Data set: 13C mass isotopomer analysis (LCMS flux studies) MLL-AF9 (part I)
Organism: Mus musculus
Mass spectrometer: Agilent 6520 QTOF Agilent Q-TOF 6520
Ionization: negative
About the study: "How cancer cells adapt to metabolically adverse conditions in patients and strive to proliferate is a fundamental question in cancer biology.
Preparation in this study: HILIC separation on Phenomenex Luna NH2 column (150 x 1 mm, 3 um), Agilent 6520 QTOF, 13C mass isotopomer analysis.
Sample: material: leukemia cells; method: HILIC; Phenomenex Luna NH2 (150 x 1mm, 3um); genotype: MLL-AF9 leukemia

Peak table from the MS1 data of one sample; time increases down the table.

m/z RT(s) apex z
822.625 10 1.3e3 -
274.054 11 1.3e3 -
276.927 17 1.3e3 -
672.585 20 1.3e3 -
345.090 21 2.1e3 -
330.080 21 1.3e3 -
831.606 22 1.3e3 -
312.909 23 1.5e3 -
702.535 26 1.3e3 -
726.539 28 1.4e3 -
672.596 29 1.4e3 -
645.456 31 1.4e3 -
604.504 33 1.5e3 -
329.093 34 1.8e3 -
702.525 35 1.5e3 -
663.538 35 1.4e3 -
259.920 35 1.3e3 -
248.043 36 1.5e3 -
865.654 37 1.7e3 -
443.235 42 2.2e3 -
657.541 44 1.9e3 -
249.030 47 4.7e3 -
466.126 47 1.9e3 -
517.270 47 1.3e3 -
271.151 51 1.3e3 -
330.084 53 1.3e3 -
465.150 54 4.7e3 -
774.546 54 1.4e3 -
329.089 55 1.6e3 -
672.596 55 1.5e3 -
674.500 55 1.4e3 -
676.506 60 1.5e3 -
678.544 60 1.5e3 -
657.534 62 2.1e3 -
805.985 63 4.7e3 1
443.234 63 2.4e3 -
705.988 63 1.7e3 -
833.626 63 1.4e3 -
677.528 64 2.4e3 -
466.145 64 1.8e3 -
